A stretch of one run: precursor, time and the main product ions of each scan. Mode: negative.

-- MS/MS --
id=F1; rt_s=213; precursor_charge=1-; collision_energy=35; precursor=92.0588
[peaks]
- 50.7272   34
- 59.0136   999

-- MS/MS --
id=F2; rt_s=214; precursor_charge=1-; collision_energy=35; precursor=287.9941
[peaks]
- 59.0136   999
- 143.9517   42
- 203.9728   39
- 227.9729   21

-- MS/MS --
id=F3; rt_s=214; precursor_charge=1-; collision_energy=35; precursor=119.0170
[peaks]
- 59.0136   999

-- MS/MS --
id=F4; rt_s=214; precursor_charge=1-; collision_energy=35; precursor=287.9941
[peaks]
- 59.0136   999
- 60.0169   131
- 144.9519   25
- 204.9735   24

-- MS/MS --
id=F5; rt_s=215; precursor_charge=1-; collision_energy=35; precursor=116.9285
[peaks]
- 99.9255   999
- 116.9282   552

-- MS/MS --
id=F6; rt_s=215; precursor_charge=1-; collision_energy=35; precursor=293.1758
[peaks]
- 61.9881   45
- 71.0136   162
- 96.9598   129
- 99.0085   40
- 136.0889   396
- 177.0917   93
- 192.1151   266
- 193.1593   524
- 205.1230   67
- 220.1464   494
- 221.1541   999
- 236.1049   506
- 249.1854   100
- 293.1761   103

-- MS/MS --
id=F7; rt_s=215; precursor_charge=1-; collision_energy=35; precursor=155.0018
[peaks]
- 59.0136   999

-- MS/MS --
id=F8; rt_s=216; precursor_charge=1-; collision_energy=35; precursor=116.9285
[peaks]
- 59.0136   70
- 100.9257   999

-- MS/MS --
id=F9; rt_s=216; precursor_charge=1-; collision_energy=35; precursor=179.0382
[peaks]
- 59.0136   999
- 92.0264   41

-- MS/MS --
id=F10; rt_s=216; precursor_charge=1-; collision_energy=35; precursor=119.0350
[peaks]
- 59.0136   999

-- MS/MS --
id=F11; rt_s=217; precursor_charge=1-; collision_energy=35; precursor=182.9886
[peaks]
- 40.0189   32
- 68.9955   999
- 112.9853   368

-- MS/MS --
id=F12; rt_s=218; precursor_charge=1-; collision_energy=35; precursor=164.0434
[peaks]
- 92.0584   999

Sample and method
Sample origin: Homo sapiens
MS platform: Thermo Orbitrap Fusion Lumos Tribrid
Preparation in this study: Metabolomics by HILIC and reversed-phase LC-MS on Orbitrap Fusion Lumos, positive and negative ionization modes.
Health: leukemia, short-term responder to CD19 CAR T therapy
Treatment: untreated control
Material: CAR-T cells
Method: HILIC negative mode
Study: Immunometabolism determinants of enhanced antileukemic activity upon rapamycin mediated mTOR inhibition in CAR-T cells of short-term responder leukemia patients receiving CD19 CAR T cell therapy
